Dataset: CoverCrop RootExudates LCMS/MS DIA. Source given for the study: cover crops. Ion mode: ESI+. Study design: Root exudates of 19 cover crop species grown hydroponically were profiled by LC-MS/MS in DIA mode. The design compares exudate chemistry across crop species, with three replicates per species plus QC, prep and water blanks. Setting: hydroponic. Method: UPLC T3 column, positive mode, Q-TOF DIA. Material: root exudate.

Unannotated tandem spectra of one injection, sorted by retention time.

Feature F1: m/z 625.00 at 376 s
x: [114.092, 149.024, 254.191, 258.223, 262.108, 263.112, 265.108, 347.196, 415.185, 461.143]
y: [16, 23, 15, 17, 100, 15, 18, 15, 17, 25]

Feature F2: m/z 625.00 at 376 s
x: [114.092, 149.024, 160.076, 254.191, 258.222, 262.108, 265.108, 270.223, 461.143, 485.179]
y: [28, 32, 24, 32, 30, 100, 22, 23, 32, 61]

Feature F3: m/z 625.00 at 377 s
x: [114.092, 152.108, 160.076, 254.191, 258.222, 262.108, 270.222, 485.179, 486.183, 571.180]
y: [24, 20, 20, 29, 27, 39, 21, 100, 25, 28]

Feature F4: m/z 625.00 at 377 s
x: [114.092, 160.076, 254.191, 258.222, 266.192, 268.207, 270.222, 485.179, 486.183, 571.180]
y: [17, 16, 18, 20, 14, 12, 15, 100, 24, 29]

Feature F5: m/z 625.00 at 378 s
x: [114.092, 160.076, 254.192, 258.222, 266.192, 268.208, 270.222, 485.179, 486.183, 571.180]
y: [17, 16, 14, 22, 14, 12, 17, 100, 25, 31]

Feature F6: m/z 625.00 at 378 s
x: [114.092, 160.076, 207.066, 258.222, 268.207, 270.222, 353.230, 485.179, 486.182, 571.179]
y: [25, 24, 20, 34, 21, 28, 24, 100, 23, 38]

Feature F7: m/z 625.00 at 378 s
x: [114.092, 160.076, 207.066, 258.222, 266.192, 268.207, 270.223, 353.230, 485.179, 571.179]
y: [52, 53, 46, 72, 46, 41, 66, 95, 100, 48]

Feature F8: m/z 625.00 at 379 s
x: [114.092, 160.076, 207.066, 258.222, 265.108, 266.192, 270.223, 353.230, 354.233, 369.196]
y: [18, 17, 18, 27, 17, 15, 23, 100, 19, 32]

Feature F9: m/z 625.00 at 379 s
x: [91.055, 160.076, 258.222, 267.068, 270.222, 353.230, 354.233, 369.195, 370.200, 375.212]
y: [7, 6, 9, 7, 6, 100, 21, 32, 6, 11]

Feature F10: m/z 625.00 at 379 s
x: [91.055, 267.069, 277.217, 353.231, 354.231, 369.195, 370.199, 375.213, 380.184, 385.168]
y: [10, 9, 10, 100, 16, 48, 8, 13, 9, 9]

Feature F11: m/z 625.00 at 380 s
x: [91.055, 267.069, 277.217, 353.231, 354.234, 369.196, 375.213, 380.184, 385.169, 489.358]
y: [7, 7, 8, 100, 18, 34, 7, 10, 7, 8]

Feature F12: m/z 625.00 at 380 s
x: [91.055, 267.068, 277.217, 353.231, 354.234, 369.196, 375.213, 380.184, 471.348, 489.358]
y: [5, 5, 7, 100, 18, 28, 5, 11, 6, 8]

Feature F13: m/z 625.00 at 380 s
x: [91.055, 267.069, 277.217, 353.231, 354.234, 369.196, 380.184, 385.169, 471.348, 489.359]
y: [5, 5, 6, 100, 16, 23, 14, 5, 5, 7]

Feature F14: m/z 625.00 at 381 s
x: [91.055, 267.069, 277.217, 353.231, 354.233, 369.196, 370.199, 380.184, 385.168, 489.358]
y: [5, 5, 6, 100, 17, 24, 4, 15, 4, 5]

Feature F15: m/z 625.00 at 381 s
x: [91.055, 121.029, 149.024, 267.069, 277.217, 353.230, 354.233, 369.195, 380.184, 395.075]
y: [6, 6, 14, 6, 6, 100, 21, 34, 22, 8]

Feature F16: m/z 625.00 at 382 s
x: [121.029, 149.024, 160.076, 207.066, 353.230, 354.233, 369.195, 380.184, 395.074, 493.169]
y: [19, 48, 8, 15, 100, 18, 33, 18, 33, 10]

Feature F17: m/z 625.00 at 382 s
x: [121.029, 149.024, 151.033, 160.077, 207.066, 353.230, 354.233, 369.196, 395.075, 396.078]
y: [39, 100, 24, 14, 31, 86, 16, 30, 77, 14]

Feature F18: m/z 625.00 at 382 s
x: [121.029, 149.024, 151.033, 207.066, 258.222, 270.223, 353.230, 354.234, 369.195, 395.075]
y: [37, 100, 42, 29, 16, 15, 75, 16, 28, 66]

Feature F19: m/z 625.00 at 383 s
x: [121.029, 149.024, 151.033, 160.076, 207.066, 258.222, 270.222, 353.230, 369.195, 395.074]
y: [30, 80, 66, 19, 26, 22, 20, 100, 40, 35]

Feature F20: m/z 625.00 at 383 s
x: [121.029, 149.024, 151.033, 160.076, 236.144, 258.222, 270.222, 353.230, 354.234, 369.196]
y: [19, 53, 69, 20, 20, 27, 27, 100, 19, 42]

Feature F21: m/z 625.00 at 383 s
x: [114.092, 149.024, 151.033, 160.077, 236.144, 254.192, 258.223, 270.223, 353.230, 369.195]
y: [34, 45, 75, 40, 46, 31, 56, 58, 100, 42]

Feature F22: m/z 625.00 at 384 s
x: [114.092, 151.033, 160.076, 236.144, 254.191, 258.222, 270.223, 272.238, 353.230, 493.170]
y: [57, 55, 64, 93, 51, 87, 100, 64, 79, 69]

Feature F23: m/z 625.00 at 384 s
x: [114.092, 160.076, 236.144, 258.222, 265.108, 270.222, 272.238, 353.230, 455.226, 493.169]
y: [44, 60, 84, 74, 44, 93, 84, 47, 49, 100]

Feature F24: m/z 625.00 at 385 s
x: [114.092, 160.076, 236.144, 258.222, 265.108, 270.222, 272.238, 353.230, 455.226, 493.169]
y: [36, 47, 50, 56, 43, 65, 77, 34, 30, 100]

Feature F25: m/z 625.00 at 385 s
x: [114.092, 160.076, 236.144, 258.222, 265.108, 266.193, 270.222, 272.238, 353.230, 493.169]
y: [37, 52, 37, 58, 43, 31, 64, 85, 33, 100]

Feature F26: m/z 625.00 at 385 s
x: [114.092, 160.076, 207.066, 254.191, 258.223, 265.109, 266.193, 270.222, 272.238, 493.169]
y: [41, 54, 31, 31, 63, 45, 39, 71, 88, 100]

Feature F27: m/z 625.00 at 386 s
x: [114.092, 160.076, 207.067, 254.191, 258.222, 265.108, 266.192, 270.222, 272.238, 493.170]
y: [56, 74, 41, 43, 81, 51, 59, 93, 92, 100]

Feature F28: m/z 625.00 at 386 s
x: [114.092, 160.076, 207.066, 254.192, 258.222, 265.108, 266.193, 270.222, 272.238, 493.170]
y: [59, 82, 40, 46, 98, 44, 73, 100, 68, 75]

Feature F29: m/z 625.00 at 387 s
x: [114.092, 160.076, 207.066, 254.191, 258.222, 265.109, 266.193, 270.222, 272.238, 493.169]
y: [62, 72, 37, 41, 95, 34, 70, 100, 53, 45]

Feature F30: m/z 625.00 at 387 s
x: [114.092, 160.077, 207.066, 258.222, 266.193, 270.223, 272.238, 385.122, 493.169, 519.388]
y: [57, 74, 39, 98, 64, 100, 44, 36, 37, 36]
